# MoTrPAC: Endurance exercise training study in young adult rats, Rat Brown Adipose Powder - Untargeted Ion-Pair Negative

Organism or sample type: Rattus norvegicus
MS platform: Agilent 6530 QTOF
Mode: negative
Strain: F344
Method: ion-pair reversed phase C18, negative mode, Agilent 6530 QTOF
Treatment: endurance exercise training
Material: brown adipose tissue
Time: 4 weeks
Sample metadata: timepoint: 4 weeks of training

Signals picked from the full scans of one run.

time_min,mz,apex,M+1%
10.55,509.139,4.2e3,-
10.55,231.943,3.2e3,-
10.55,161.914,2.3e3,-
10.55,530.038,2.3e3,-
10.55,874.109,2.3e3,47
10.55,968.190,2.1e3,51
10.55,443.065,1.9e3,-
10.55,679.028,1.9e3,38
10.56,600.067,9.1e3,-
10.56,798.235,6.1e3,49
10.56,685.044,5.3e3,20
10.56,883.212,4.8e3,29
10.56,770.021,4.0e3,-
10.56,512.114,3.7e3,23
10.56,634.930,3.6e3,-
10.56,795.259,3.2e3,44
10.56,1081.380,2.9e3,64
10.56,509.073,2.3e3,22
10.56,896.093,2.2e3,-
10.58,486.876,6.8e3,-
10.58,571.854,4.5e3,-
10.58,401.899,4.2e3,-
10.58,741.809,3.0e3,-
10.58,719.907,3.0e3,-
10.58,889.863,2.5e3,-
10.58,594.050,2.2e3,-
10.60,612.947,5.4e3,16
10.60,465.106,2.9e3,23
10.60,550.084,2.3e3,-
10.60,804.885,2.2e3,25
10.60,504.944,2.0e3,-
10.60,395.882,2.0e3,-
10.61,962.901,3.9e3,-
10.61,1047.877,2.2e3,-
10.63,792.945,9.3e3,-
10.63,877.923,6.3e3,22
10.63,1129.987,4.3e3,-
10.63,1151.966,3.5e3,43
10.63,786.928,2.8e3,-
10.63,1173.947,2.1e3,-
10.63,919.200,1.9e3,-
10.64,1108.002,5.7e3,-
10.64,1086.021,4.9e3,34
10.64,782.134,4.7e3,-
10.64,701.950,3.6e3,-
10.64,679.968,3.6e3,-
10.64,902.019,2.9e3,-
10.64,923.999,2.6e3,-
10.64,913.506,2.5e3,-
10.64,698.984,2.3e3,-
10.64,678.953,2.3e3,-
10.64,616.977,1.8e3,-
10.68,793.101,9.7e3,36
10.68,878.077,4.0e3,19
10.68,963.053,1.9e3,44
10.73,828.112,3.7e3,-
10.73,885.092,3.7e3,46
10.73,882.117,1.8e3,48
10.74,495.102,6.9e3,34
10.74,904.104,2.2e3,36
10.76,1035.172,4.6e3,46
10.76,1061.063,3.8e3,40
10.76,627.121,2.1e3,-
10.78,976.086,8.6e3,32
10.79,482.961,6.7e3,-
10.81,660.013,2.3e3,-
10.81,504.943,2.0e3,-
10.83,638.031,9.1e3,22
10.83,782.133,4.4e3,41
10.86,755.074,5.9e3,22
10.86,777.058,1.9e3,-
10.89,624.905,3.8e3,-
10.89,750.132,3.8e3,-
10.89,776.109,2.9e3,39
10.89,851.043,2.4e3,-
10.91,1122.893,2.3e3,30
10.93,1056.948,8.5e3,29
10.93,1078.928,6.0e3,24
10.93,606.932,4.4e3,16
10.93,521.008,4.0e3,-
10.93,1100.912,3.0e3,25
10.93,603.956,2.9e3,-
10.93,1050.935,2.7e3,45
10.93,1072.911,2.7e3,-
10.93,1068.904,2.7e3,29
10.93,1065.898,2.5e3,40
10.93,558.900,2.5e3,25
10.93,549.954,2.1e3,-
10.93,1094.896,2.0e3,36
10.93,1090.886,2.0e3,29
10.93,563.904,1.9e3,-
10.94,634.930,4.7e3,25
10.94,561.908,3.3e3,-
10.94,628.913,3.2e3,24
10.94,739.202,2.7e3,33
10.94,697.924,2.1e3,-
10.96,804.884,2.7e3,-
10.96,590.958,2.4e3,-
10.96,1159.043,2.4e3,35
10.96,1181.024,2.1e3,42
10.96,793.930,2.0e3,-
10.96,713.892,1.9e3,26
10.98,719.908,4.6e3,21
10.98,907.094,3.3e3,70
10.99,674.029,4.7e3,29
11.01,889.862,2.1e3,-
11.04,748.115,4.9e3,30
11.06,809.114,2.6e3,38
11.06,231.943,2.3e3,-
11.08,462.191,5.9e3,31
11.11,316.921,2.3e3,-
11.13,772.177,6.4e3,32
11.13,794.159,1.9e3,-
11.14,656.831,3.6e3,-
11.14,486.876,3.3e3,-
11.19,459.193,2.1e3,-
11.21,100.934,7.4e3,-
11.21,194.989,6.2e3,-
11.21,115.921,5.9e3,-
11.21,161.914,3.5e3,-
11.21,241.011,3.2e3,-
11.21,826.787,2.5e3,-
11.21,99.926,2.4e3,-
11.21,225.927,2.4e3,-
11.21,112.986,2.2e3,-
11.21,379.297,2.1e3,34
11.23,395.149,5.3e3,21
11.23,571.854,4.3e3,-
11.23,822.125,3.5e3,-
11.23,823.126,3.5e3,33
11.23,401.899,3.3e3,-
11.23,741.809,2.9e3,-
11.23,116.928,2.8e3,-
11.23,996.742,1.9e3,-
11.24,1146.068,6.3e3,33
11.24,945.132,3.3e3,30
11.24,62.988,2.8e3,-
11.24,911.764,2.6e3,-
11.26,63.993,5.4e3,-
11.28,1159.101,7.2e3,46
11.28,226.995,4.3e3,-
11.28,561.539,2.5e3,52
11.28,125.983,2.2e3,-
11.29,126.988,3.7e3,-
11.31,546.076,6.2e3,36
11.31,1097.631,5.7e3,81
11.31,1109.122,5.6e3,58
11.31,1104.147,5.4e3,71
11.31,1149.076,2.1e3,37
11.31,1108.622,2.1e3,76
11.31,1115.640,2.0e3,57
11.31,207.011,1.9e3,-
11.33,1127.093,6.2e3,44
11.33,1131.102,4.1e3,41
11.33,1099.135,3.2e3,93
11.33,1097.154,2.3e3,-
11.33,1153.084,2.0e3,49
11.36,940.621,6.6e3,67
11.36,1014.151,6.4e3,42
11.36,951.612,2.6e3,99
11.36,618.203,2.0e3,49
11.38,867.047,4.6e3,39
11.38,382.550,4.1e3,30
11.38,889.030,3.5e3,-
11.38,804.058,2.6e3,-
11.38,819.016,2.4e3,30
11.38,866.032,1.9e3,-
11.39,1182.635,8.7e3,93
11.41,999.320,5.9e3,46
11.41,1193.627,4.9e3,101
11.41,957.272,2.8e3,46
11.41,886.062,2.6e3,38
11.41,798.095,2.5e3,-
11.41,996.009,2.5e3,-
11.41,799.086,2.4e3,39
11.41,888.013,2.3e3,-
11.41,966.001,2.0e3,-
11.41,1051.948,1.9e3,-
11.43,1084.293,1.8e3,54
11.44,1065.002,5.7e3,24
11.44,1149.979,3.8e3,30
11.46,402.297,5.0e3,36
11.46,478.185,3.5e3,23
11.46,1141.217,2.5e3,60
11.46,415.211,2.2e3,-
11.48,115.921,5.8e3,-
11.48,399.322,5.5e3,29
11.48,549.169,4.0e3,27
11.48,339.302,2.3e3,-
11.49,1022.036,8.4e3,32
11.49,1107.014,6.1e3,39
11.49,1191.991,4.2e3,38
11.51,1041.331,4.1e3,48
11.51,432.181,3.2e3,38
11.53,1055.347,7.7e3,54
11.53,1140.323,3.7e3,46
11.53,131.945,3.6e3,-
11.53,1162.307,3.1e3,31
11.53,780.123,2.3e3,34
11.54,366.265,8.4e3,26
11.54,369.241,3.1e3,-
11.54,62.988,1.9e3,-
11.56,818.013,7.2e3,25
11.56,231.944,3.7e3,-
11.56,637.287,3.1e3,32
11.56,836.150,2.4e3,-
11.58,866.157,6.1e3,28
11.61,818.513,3.5e3,51
11.66,1144.168,4.0e3,55
11.66,1166.152,2.3e3,34
11.66,343.260,2.2e3,-
11.66,560.592,2.1e3,48
11.68,477.184,6.9e3,20
11.68,168.990,6.7e3,-
11.73,357.313,3.1e3,-
11.74,784.149,8.2e3,30
11.74,953.136,2.1e3,29
11.76,474.192,2.4e3,-
11.78,316.921,6.8e3,-
11.78,756.183,5.2e3,37
11.78,465.227,2.4e3,-
11.81,485.334,2.9e3,41
11.83,725.118,8.0e3,52
11.83,822.133,6.7e3,30
11.83,259.001,1.9e3,-
11.84,339.302,8.9e3,25
11.84,844.115,2.1e3,42
11.89,180.990,2.2e3,-
11.93,244.986,5.3e3,-
11.93,864.183,2.2e3,32
11.94,834.134,2.1e3,-
11.96,343.260,3.8e3,27
11.98,996.742,4.3e3,-
11.98,509.190,1.9e3,-
12.01,1166.697,2.9e3,-
12.03,571.854,7.2e3,-
12.03,741.809,5.5e3,-
12.03,911.764,4.7e3,-
12.03,880.178,2.8e3,39
12.03,357.312,2.5e3,36
12.06,486.876,6.7e3,-
12.06,656.831,6.2e3,-
12.06,826.786,4.7e3,-
12.06,1081.719,2.9e3,-
12.08,401.899,5.6e3,-
12.09,1075.703,2.1e3,-
12.09,1160.680,2.0e3,-
12.11,990.725,2.5e3,-
12.11,141.017,1.9e3,-
12.13,432.272,6.3e3,34
12.13,381.010,5.3e3,-
12.13,383.985,3.8e3,-
12.13,899.729,2.7e3,-
12.13,1069.683,1.8e3,-
12.14,217.004,9.8e3,-
12.14,299.007,5.3e3,-
12.14,222.952,4.3e3,-
12.14,463.016,3.9e3,-
12.14,465.988,3.0e3,-
12.14,377.967,2.7e3,-
12.16,858.131,7.1e3,54
12.16,219.978,6.7e3,-
12.16,374.993,6.4e3,13
12.16,456.997,3.1e3,-
12.16,729.776,2.9e3,-
12.16,814.754,2.6e3,-
12.16,459.971,2.4e3,-
12.16,389.865,2.3e3,-
12.18,474.843,3.2e3,-
12.18,937.094,3.1e3,23
12.18,889.062,2.6e3,33
12.18,959.075,2.5e3,-
12.18,808.028,2.2e3,36
12.19,480.860,3.7e3,-
12.19,559.821,3.4e3,-
12.19,386.959,2.0e3,-
12.21,301.981,2.9e3,-
12.23,310.905,6.7e3,-
12.23,644.798,2.9e3,-
12.23,984.707,2.9e3,-
12.23,644.090,2.2e3,-
12.24,395.882,5.8e3,-
12.24,389.242,3.4e3,29
12.24,119.036,2.1e3,-
12.24,383.291,2.0e3,-
12.27,848.149,2.7e3,50
12.29,565.838,4.8e3,-
12.29,430.329,3.9e3,25
12.29,427.354,1.8e3,38
12.31,243.900,2.5e3,-
12.31,276.993,2.1e3,-
12.31,386.230,2.0e3,-
12.32,650.815,4.5e3,-
12.32,242.177,2.6e3,-
12.36,735.792,5.2e3,-
12.36,210.150,4.5e3,-
12.36,1075.701,3.0e3,-
12.37,408.057,3.7e3,-
12.37,410.052,2.0e3,-
12.46,414.261,8.5e3,29
12.46,872.146,3.5e3,35
12.46,918.109,2.0e3,-
12.46,748.154,2.0e3,-
12.46,463.024,2.0e3,-
12.46,833.134,1.9e3,-
12.47,924.126,3.1e3,-
12.47,1009.104,2.6e3,40
12.47,839.148,2.4e3,-
12.47,1094.082,2.3e3,-
12.47,1088.064,1.8e3,-
12.49,405.228,3.6e3,28
12.52,905.747,3.4e3,-
12.54,531.017,2.1e3,-
12.54,143.992,1.9e3,-
12.54,533.020,1.8e3,-
12.56,499.012,1.8e3,-
12.57,820.769,3.7e3,-
12.57,545.030,2.4e3,-
12.57,455.016,2.1e3,-
12.57,555.025,1.9e3,-
12.59,294.984,2.3e3,-
12.62,990.724,3.0e3,-
12.64,514.284,4.0e3,21
12.64,405.016,2.0e3,-
12.66,454.050,2.5e3,-
12.67,484.375,2.2e3,-
12.67,387.023,2.1e3,-
12.69,1160.679,2.4e3,-
12.69,451.028,2.3e3,-
12.71,563.022,2.5e3,-
12.71,431.024,2.0e3,-
12.71,555.039,1.9e3,-
12.72,908.208,2.7e3,-
12.72,437.024,2.1e3,-
12.72,503.029,1.8e3,-
12.74,589.030,2.3e3,-
12.76,329.191,3.6e3,-
12.76,392.187,2.6e3,-
12.77,557.032,2.4e3,-
12.77,463.023,2.3e3,-
12.77,330.194,2.2e3,-
12.79,679.041,2.3e3,-
12.79,641.028,1.9e3,-
12.81,489.024,2.2e3,-
12.81,607.031,2.2e3,-
12.81,603.041,2.0e3,-
12.81,475.019,1.9e3,-
12.81,647.035,1.8e3,-
12.82,593.026,2.8e3,-
12.82,493.018,2.3e3,-
12.84,495.027,2.5e3,-
12.84,477.021,2.2e3,-
12.84,685.042,2.2e3,-
12.84,431.025,2.0e3,-
12.84,523.027,2.0e3,-
12.84,553.034,1.9e3,-
12.84,352.246,1.9e3,-
12.86,886.162,3.2e3,38
12.86,431.288,2.5e3,-
12.86,681.024,1.9e3,-
12.86,471.021,1.9e3,-
12.87,437.018,2.2e3,-
12.87,421.009,1.9e3,-
12.87,707.029,1.8e3,-
12.89,595.026,3.0e3,-
12.89,597.028,2.7e3,-
12.89,611.035,2.4e3,-
12.89,511.028,2.2e3,-
12.89,449.017,1.8e3,-
12.91,400.245,3.4e3,-
12.91,483.024,2.4e3,-
12.91,521.029,2.1e3,-
12.91,729.039,1.8e3,-
12.92,481.021,2.8e3,-
12.92,459.015,1.9e3,-
12.94,675.036,2.6e3,-
12.96,689.031,2.8e3,-
12.96,637.032,2.6e3,-
12.96,523.017,2.6e3,-
12.97,621.035,2.6e3,-
12.97,521.022,2.5e3,-
12.97,433.011,2.1e3,-
12.97,503.023,2.0e3,-
12.99,509.023,3.1e3,-
12.99,453.011,2.0e3,-
12.99,461.025,1.8e3,-
13.01,558.329,5.8e3,-
13.01,428.277,3.9e3,-
13.01,423.010,3.0e3,-
13.01,469.024,3.0e3,-
13.01,647.033,2.9e3,-
13.01,555.355,2.2e3,-
13.02,515.023,3.7e3,38
13.02,547.028,3.2e3,-
13.02,511.024,3.1e3,-
13.02,771.035,2.3e3,-
13.02,938.142,2.1e3,-
13.02,359.001,2.0e3,-
13.02,443.014,1.9e3,-
13.04,567.026,3.6e3,-
